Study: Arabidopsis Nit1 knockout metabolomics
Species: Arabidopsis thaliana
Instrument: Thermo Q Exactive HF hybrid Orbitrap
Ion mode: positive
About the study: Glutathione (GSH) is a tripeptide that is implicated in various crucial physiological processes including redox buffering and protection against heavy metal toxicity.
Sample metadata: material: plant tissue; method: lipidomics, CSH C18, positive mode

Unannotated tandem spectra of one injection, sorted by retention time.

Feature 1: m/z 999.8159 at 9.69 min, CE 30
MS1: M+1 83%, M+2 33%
m/z = 111.085; y = 4
m/z = 111.095; y = 1
m/z = 249.940; y = 1
m/z = 771.605; y = 1
m/z = 981.800; y = 2
m/z = 999.815; y = 100

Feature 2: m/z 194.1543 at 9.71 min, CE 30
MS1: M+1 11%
m/z = 98.060; y = 2
m/z = 104.071; y = 3
m/z = 129.073; y = 1
m/z = 135.044; y = 2
m/z = 194.154; y = 100

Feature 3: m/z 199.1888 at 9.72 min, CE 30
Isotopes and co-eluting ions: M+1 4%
m/z = 74.097; y = 1
m/z = 80.948; y = 1
m/z = 83.086; y = 1
m/z = 100.076; y = 1
m/z = 199.189; y = 100

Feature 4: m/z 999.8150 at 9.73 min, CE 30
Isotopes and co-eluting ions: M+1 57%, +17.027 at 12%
m/z = 111.086; y = 4
m/z = 111.095; y = 1
m/z = 249.940; y = 1
m/z = 249.972; y = 1
m/z = 451.323; y = 1
m/z = 999.815; y = 100

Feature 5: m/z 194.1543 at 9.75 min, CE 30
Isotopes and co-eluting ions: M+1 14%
m/z = 98.060; y = 1
m/z = 104.071; y = 3
m/z = 129.073; y = 1
m/z = 135.044; y = 2
m/z = 194.154; y = 100

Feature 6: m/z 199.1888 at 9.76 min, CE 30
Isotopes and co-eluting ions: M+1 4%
m/z = 74.096; y = 1
m/z = 80.948; y = 1
m/z = 100.076; y = 1
m/z = 199.189; y = 100

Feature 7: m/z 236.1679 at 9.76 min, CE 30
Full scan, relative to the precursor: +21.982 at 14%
m/z = 104.071; y = 100
m/z = 133.104; y = 13
m/z = 135.084; y = 7
m/z = 141.001; y = 7
m/z = 171.120; y = 22
m/z = 216.757; y = 5
m/z = 219.048; y = 39
m/z = 236.168; y = 49

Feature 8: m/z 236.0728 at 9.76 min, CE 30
m/z = 104.071; y = 100
m/z = 133.104; y = 13
m/z = 135.084; y = 7
m/z = 141.001; y = 8
m/z = 143.089; y = 5
m/z = 171.120; y = 20
m/z = 219.048; y = 36

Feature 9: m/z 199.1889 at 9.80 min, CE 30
m/z = 74.097; y = 2
m/z = 80.948; y = 1
m/z = 100.076; y = 1
m/z = 199.189; y = 100

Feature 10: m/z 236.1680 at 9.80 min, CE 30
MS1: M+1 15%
m/z = 104.071; y = 100
m/z = 105.073; y = 4
m/z = 133.105; y = 12
m/z = 135.084; y = 8
m/z = 141.001; y = 6
m/z = 171.120; y = 19
m/z = 219.048; y = 30
m/z = 236.168; y = 53

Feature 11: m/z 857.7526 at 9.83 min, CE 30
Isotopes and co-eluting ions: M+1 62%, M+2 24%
m/z = 95.302; y = 3
m/z = 95.309; y = 1
m/z = 214.426; y = 1
m/z = 304.216; y = 1
m/z = 857.752; y = 100

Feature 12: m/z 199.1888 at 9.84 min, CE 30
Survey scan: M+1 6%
m/z = 74.096; y = 1
m/z = 100.076; y = 1
m/z = 199.189; y = 100
